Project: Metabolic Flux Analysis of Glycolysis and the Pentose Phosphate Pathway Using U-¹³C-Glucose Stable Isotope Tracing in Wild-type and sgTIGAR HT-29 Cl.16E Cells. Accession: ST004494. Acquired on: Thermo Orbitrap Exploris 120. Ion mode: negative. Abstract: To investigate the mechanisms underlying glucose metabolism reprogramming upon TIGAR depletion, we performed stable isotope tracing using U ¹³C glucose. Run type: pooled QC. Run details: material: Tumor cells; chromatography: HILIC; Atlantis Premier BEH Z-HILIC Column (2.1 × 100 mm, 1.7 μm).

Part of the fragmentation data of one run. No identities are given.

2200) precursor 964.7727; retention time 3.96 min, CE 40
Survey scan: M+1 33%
{"msms": [[59.014, 5], [73.034, 3], [201.072, 28], [202.079, 100], [203.087, 93], [235.728, 3], [639.658, 3], [832.939, 3]]}

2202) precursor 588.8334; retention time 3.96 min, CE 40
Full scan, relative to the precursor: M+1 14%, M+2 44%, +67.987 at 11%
{"msms": [[59.014, 27], [103.005, 3], [141.018, 5], [156.991, 12], [201.072, 30], [202.079, 100], [203.087, 78], [294.904, 7], [458.336, 3], [464.091, 3]]}

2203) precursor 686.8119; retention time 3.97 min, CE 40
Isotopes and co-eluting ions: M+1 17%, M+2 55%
{"msms": [[59.014, 26], [156.991, 9], [201.071, 31], [202.056, 7], [202.079, 100], [203.087, 92], [294.907, 6], [392.878, 7], [596.620, 4], [606.907, 4]]}

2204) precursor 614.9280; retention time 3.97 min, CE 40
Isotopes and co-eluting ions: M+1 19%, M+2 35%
{"msms": [[59.014, 13], [116.973, 5], [141.017, 10], [201.071, 29], [202.079, 100], [203.087, 90], [222.938, 4]]}

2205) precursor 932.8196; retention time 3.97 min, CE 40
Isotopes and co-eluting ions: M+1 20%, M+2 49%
{"msms": [[59.014, 12], [61.988, 4], [141.017, 4], [201.071, 27], [202.079, 100], [203.087, 86], [246.982, 4], [262.956, 3], [338.204, 3], [789.347, 4]]}

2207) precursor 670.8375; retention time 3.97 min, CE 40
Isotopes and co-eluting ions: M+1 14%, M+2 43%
{"msms": [[59.014, 31], [141.018, 16], [156.992, 6], [201.072, 33], [202.079, 100], [203.087, 85], [278.931, 12], [376.908, 21], [409.118, 4], [545.251, 3]]}

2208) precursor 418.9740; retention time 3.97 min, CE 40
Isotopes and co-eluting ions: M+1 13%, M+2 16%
{"msms": [[50.920, 3], [59.014, 25], [141.017, 15], [201.071, 27], [202.079, 100], [203.052, 3], [203.087, 74], [209.906, 3]]}

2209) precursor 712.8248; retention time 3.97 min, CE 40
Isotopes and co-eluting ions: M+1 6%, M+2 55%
{"msms": [[54.915, 4], [59.014, 11], [116.014, 3], [116.972, 5], [141.017, 8], [201.052, 4], [201.072, 33], [202.079, 100], [203.087, 91], [320.914, 5]]}

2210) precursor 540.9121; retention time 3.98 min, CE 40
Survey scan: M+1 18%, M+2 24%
{"msms": [[59.014, 11], [71.876, 3], [117.015, 3], [141.018, 9], [201.072, 34], [202.079, 100], [202.103, 5], [203.087, 85], [246.981, 10], [344.961, 4]]}

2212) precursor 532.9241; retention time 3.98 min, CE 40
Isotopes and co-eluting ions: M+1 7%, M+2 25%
{"msms": [[59.014, 11], [116.973, 6], [120.896, 3], [140.955, 4], [141.016, 6], [201.071, 29], [202.079, 100], [203.087, 88]]}

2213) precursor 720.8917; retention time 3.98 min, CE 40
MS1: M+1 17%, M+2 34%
{"msms": [[56.990, 3], [59.014, 11], [141.018, 4], [201.072, 32], [202.079, 100], [203.087, 79], [246.979, 6], [274.886, 3], [328.984, 5], [676.658, 4]]}

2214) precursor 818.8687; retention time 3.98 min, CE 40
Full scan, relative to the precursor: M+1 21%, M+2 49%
{"msms": [[59.014, 7], [61.989, 3], [141.017, 6], [143.829, 3], [201.072, 27], [202.079, 100], [203.087, 75], [246.982, 5], [343.883, 3], [426.958, 4]]}

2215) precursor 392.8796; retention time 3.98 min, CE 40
{"msms": [[59.014, 32], [93.999, 4], [141.017, 8], [156.991, 11], [201.072, 31], [202.079, 100], [202.103, 5], [203.087, 78]]}

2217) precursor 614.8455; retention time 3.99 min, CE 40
{"msms": [[59.014, 12], [81.999, 3], [141.017, 8], [201.072, 26], [202.079, 100], [202.103, 4], [203.087, 88], [222.937, 3], [268.755, 3], [320.914, 5]]}

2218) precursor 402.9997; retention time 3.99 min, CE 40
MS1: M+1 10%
{"msms": [[59.014, 16], [141.017, 12], [201.072, 30], [202.079, 100], [203.087, 82], [267.168, 3], [345.804, 3]]}

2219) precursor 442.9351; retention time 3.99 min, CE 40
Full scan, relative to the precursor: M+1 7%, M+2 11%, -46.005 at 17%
{"msms": [[57.898, 4], [59.014, 14], [98.127, 3], [141.018, 5], [182.003, 4], [201.072, 30], [202.079, 100], [203.087, 77], [218.749, 4], [246.982, 9]]}

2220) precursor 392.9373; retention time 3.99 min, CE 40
{"msms": [[59.014, 38], [141.018, 5], [156.991, 9], [178.104, 3], [201.072, 30], [202.079, 100], [203.087, 80]]}

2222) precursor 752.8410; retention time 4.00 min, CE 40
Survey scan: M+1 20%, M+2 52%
{"msms": [[59.014, 21], [141.017, 12], [201.071, 33], [202.079, 100], [203.087, 95], [262.955, 8], [360.935, 18], [388.785, 3], [711.000, 3], [718.982, 3]]}

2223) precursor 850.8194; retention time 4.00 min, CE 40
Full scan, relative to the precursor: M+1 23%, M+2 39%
{"msms": [[59.014, 9], [141.017, 5], [201.072, 30], [202.079, 100], [202.978, 3], [203.087, 79], [262.957, 7], [360.930, 5], [723.820, 4], [838.857, 3]]}

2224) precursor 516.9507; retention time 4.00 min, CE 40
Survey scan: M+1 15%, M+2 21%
{"msms": [[59.014, 13], [116.973, 4], [141.017, 10], [158.091, 3], [201.072, 29], [202.079, 100], [203.054, 3], [203.087, 100], [222.937, 3], [320.351, 3]]}

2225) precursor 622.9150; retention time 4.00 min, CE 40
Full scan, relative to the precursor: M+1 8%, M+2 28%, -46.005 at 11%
{"msms": [[59.014, 8], [141.017, 7], [201.072, 26], [202.079, 100], [203.087, 82], [246.982, 6], [328.987, 6]]}

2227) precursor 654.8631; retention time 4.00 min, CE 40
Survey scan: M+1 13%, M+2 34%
{"msms": [[59.014, 11], [141.017, 10], [201.071, 26], [202.079, 100], [203.087, 77], [262.955, 8], [360.934, 8]]}

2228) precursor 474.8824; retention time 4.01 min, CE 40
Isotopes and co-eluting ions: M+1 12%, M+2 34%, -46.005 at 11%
{"msms": [[59.014, 16], [141.017, 8], [170.992, 2], [201.072, 33], [202.079, 100], [202.103, 4], [202.980, 3], [203.087, 85], [278.929, 5]]}

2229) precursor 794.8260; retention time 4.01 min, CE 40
{"msms": [[59.014, 5], [201.072, 40], [202.079, 100], [203.087, 94], [204.914, 2], [212.969, 2], [222.936, 2], [363.224, 2], [370.753, 2], [561.867, 2]]}

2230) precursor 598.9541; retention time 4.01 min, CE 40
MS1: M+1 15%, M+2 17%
{"msms": [[59.014, 5], [116.973, 2], [141.017, 5], [201.072, 29], [202.079, 100], [202.977, 3], [203.087, 79]]}

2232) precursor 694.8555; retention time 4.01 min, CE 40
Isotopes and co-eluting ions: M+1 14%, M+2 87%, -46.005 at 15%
{"msms": [[59.014, 6], [141.017, 3], [158.112, 2], [201.071, 33], [202.079, 100], [202.103, 4], [203.087, 88], [204.913, 3], [219.083, 4]]}

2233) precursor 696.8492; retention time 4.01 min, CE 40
{"msms": [[55.079, 2], [59.014, 5], [141.017, 3], [201.071, 33], [202.079, 100], [202.978, 3], [203.053, 2], [203.087, 87], [286.291, 2], [606.870, 2]]}

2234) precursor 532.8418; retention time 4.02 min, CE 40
{"msms": [[59.014, 4], [116.972, 3], [201.072, 35], [202.079, 100], [202.103, 4], [203.087, 90], [219.081, 2], [416.027, 2]]}

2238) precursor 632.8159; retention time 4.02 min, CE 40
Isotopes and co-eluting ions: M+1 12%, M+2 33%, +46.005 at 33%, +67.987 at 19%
{"msms": [[141.017, 3], [201.072, 31], [202.079, 100], [202.978, 3], [203.031, 3], [203.087, 85]]}

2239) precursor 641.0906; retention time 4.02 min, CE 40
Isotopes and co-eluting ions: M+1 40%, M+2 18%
{"msms": [[61.988, 4], [201.072, 30], [202.079, 100], [203.029, 3], [203.087, 89], [377.304, 2], [544.055, 2]]}

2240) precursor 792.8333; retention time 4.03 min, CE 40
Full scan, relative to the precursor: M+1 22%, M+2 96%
{"msms": [[59.014, 4], [201.072, 30], [202.054, 2], [202.079, 100], [203.053, 2], [203.087, 75], [204.972, 3]]}

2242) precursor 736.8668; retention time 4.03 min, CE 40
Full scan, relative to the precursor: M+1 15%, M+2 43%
{"msms": [[59.014, 4], [141.017, 4], [201.071, 28], [202.079, 100], [203.087, 86], [246.981, 3], [344.959, 3], [360.932, 2]]}

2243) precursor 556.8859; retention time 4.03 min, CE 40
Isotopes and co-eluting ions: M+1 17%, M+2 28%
{"msms": [[59.014, 11], [141.017, 7], [201.072, 30], [202.079, 100], [203.087, 88], [262.956, 7]]}

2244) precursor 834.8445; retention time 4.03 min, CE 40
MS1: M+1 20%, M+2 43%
{"msms": [[59.014, 4], [61.989, 4], [130.051, 2], [141.018, 3], [201.072, 38], [202.079, 100], [203.087, 89], [246.981, 2], [547.398, 2]]}

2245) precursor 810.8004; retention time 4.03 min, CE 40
{"msms": [[59.014, 3], [61.988, 3], [201.072, 32], [202.079, 100], [203.052, 3], [203.087, 85], [431.199, 2]]}

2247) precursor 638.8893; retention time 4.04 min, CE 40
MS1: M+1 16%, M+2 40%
{"msms": [[59.014, 7], [141.017, 4], [201.072, 26], [202.079, 100], [202.978, 2], [203.087, 88], [219.084, 2], [246.982, 4], [344.958, 5]]}

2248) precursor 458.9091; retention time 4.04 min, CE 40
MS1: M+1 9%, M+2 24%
{"msms": [[59.014, 11], [141.017, 5], [187.995, 2], [201.072, 34], [202.079, 100], [202.976, 2], [203.031, 2], [203.087, 94], [262.956, 5], [421.437, 2]]}

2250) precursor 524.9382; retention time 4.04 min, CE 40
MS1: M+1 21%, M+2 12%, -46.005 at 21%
{"msms": [[59.014, 3], [99.113, 2], [196.204, 2], [201.071, 36], [202.079, 100], [202.978, 2], [203.087, 92]]}

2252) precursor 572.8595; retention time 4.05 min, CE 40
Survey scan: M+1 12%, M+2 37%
{"msms": [[59.014, 6], [141.017, 4], [201.072, 28], [202.079, 100], [203.087, 86], [278.930, 3], [480.418, 2], [546.169, 2]]}

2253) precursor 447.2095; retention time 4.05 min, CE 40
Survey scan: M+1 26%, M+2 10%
{"msms": [[130.088, 7], [141.045, 2], [201.026, 2], [201.072, 38], [202.053, 2], [202.079, 100], [203.087, 85]]}

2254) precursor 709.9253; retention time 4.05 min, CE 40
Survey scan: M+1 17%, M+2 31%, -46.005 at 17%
{"msms": [[201.072, 31], [202.079, 100], [203.087, 84], [219.080, 2], [252.819, 2], [267.165, 2], [289.996, 2], [415.997, 3], [606.921, 2], [609.654, 2]]}

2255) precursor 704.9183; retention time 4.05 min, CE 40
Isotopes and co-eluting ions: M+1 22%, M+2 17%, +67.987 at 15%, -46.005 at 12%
{"msms": [[59.014, 2], [201.072, 34], [202.053, 3], [202.079, 100], [202.103, 4], [202.979, 2], [203.087, 83], [246.983, 2]]}

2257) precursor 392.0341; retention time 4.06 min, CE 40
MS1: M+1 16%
{"msms": [[56.986, 2], [130.051, 8], [201.071, 31], [202.079, 100], [203.087, 89], [212.053, 3]]}

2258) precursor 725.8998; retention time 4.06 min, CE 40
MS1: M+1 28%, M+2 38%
{"msms": [[59.014, 2], [61.988, 3], [201.072, 34], [202.079, 100], [203.087, 92]]}

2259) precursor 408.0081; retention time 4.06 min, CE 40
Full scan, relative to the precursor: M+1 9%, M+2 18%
{"msms": [[101.972, 2], [111.023, 2], [130.051, 7], [198.251, 2], [201.072, 34], [202.079, 100], [203.051, 2], [203.087, 83], [211.890, 2], [300.938, 2]]}

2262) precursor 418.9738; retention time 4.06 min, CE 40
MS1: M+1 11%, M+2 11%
{"msms": [[59.014, 12], [72.922, 2], [141.017, 11], [201.072, 31], [202.079, 100], [202.978, 2], [203.087, 84], [222.936, 3], [245.850, 2], [388.843, 2]]}

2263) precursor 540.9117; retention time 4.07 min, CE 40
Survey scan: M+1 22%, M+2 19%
{"msms": [[59.014, 8], [121.142, 2], [141.017, 7], [201.071, 30], [202.079, 100], [203.050, 3], [203.087, 89], [227.055, 2], [246.981, 5], [356.943, 2]]}

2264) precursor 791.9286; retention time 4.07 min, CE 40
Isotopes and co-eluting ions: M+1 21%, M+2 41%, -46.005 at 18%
{"msms": [[130.051, 4], [201.071, 32], [202.079, 100], [202.977, 2], [203.087, 84], [400.029, 2]]}

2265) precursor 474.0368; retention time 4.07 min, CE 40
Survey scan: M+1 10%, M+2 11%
{"msms": [[130.052, 5], [201.072, 34], [202.079, 100], [202.103, 4], [203.053, 3], [203.087, 94], [212.054, 3], [296.298, 2]]}

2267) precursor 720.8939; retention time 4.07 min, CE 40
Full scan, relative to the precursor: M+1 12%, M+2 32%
{"msms": [[59.014, 4], [141.018, 5], [201.071, 31], [202.079, 100], [203.030, 2], [203.087, 91], [246.980, 4], [282.893, 2], [344.962, 3], [606.887, 2]]}

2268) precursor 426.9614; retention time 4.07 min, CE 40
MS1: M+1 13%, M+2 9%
{"msms": [[59.014, 3], [141.016, 3], [201.071, 32], [202.079, 100], [203.087, 84], [246.981, 3], [409.152, 2]]}

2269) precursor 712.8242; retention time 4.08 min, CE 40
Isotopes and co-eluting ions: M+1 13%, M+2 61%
{"msms": [[59.014, 3], [116.973, 3], [201.071, 34], [202.079, 100], [202.976, 2], [203.087, 94], [290.262, 2], [451.672, 2]]}

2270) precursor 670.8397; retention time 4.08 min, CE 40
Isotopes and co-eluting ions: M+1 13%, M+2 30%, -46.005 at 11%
{"msms": [[59.014, 2], [181.128, 2], [201.072, 27], [202.079, 100], [202.103, 4], [203.087, 80]]}

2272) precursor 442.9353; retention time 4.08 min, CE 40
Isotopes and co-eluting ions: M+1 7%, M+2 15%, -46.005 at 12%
{"msms": [[59.014, 7], [141.017, 3], [201.071, 29], [202.079, 100], [203.087, 78], [246.982, 5], [310.095, 2]]}

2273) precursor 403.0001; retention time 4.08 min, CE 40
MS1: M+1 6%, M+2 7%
{"msms": [[54.063, 3], [59.014, 8], [66.072, 3], [141.017, 8], [201.071, 30], [202.079, 100], [203.087, 78], [335.141, 3]]}

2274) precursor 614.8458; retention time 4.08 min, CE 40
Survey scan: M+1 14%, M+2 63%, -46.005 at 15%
{"msms": [[78.887, 3], [124.008, 7], [141.017, 4], [201.071, 40], [202.059, 2], [202.079, 100], [203.087, 90]]}

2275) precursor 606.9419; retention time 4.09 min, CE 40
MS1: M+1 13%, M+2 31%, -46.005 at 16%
{"msms": [[124.008, 5], [137.924, 3], [201.072, 33], [202.079, 100], [203.087, 93], [328.985, 4], [528.202, 3]]}

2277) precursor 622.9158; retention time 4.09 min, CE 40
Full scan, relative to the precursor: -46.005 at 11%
{"msms": [[124.007, 5], [201.072, 31], [201.139, 3], [202.079, 100], [202.103, 5], [203.087, 78], [382.153, 3]]}

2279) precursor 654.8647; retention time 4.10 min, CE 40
{"msms": [[124.008, 17], [190.826, 3], [201.072, 29], [202.079, 100], [203.087, 88], [256.784, 4]]}

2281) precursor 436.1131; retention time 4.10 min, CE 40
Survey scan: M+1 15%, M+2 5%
{"msms": [[79.958, 11], [124.008, 100], [201.071, 19], [202.079, 71], [203.087, 64], [224.882, 2], [372.957, 2], [377.846, 2], [408.692, 3]]}
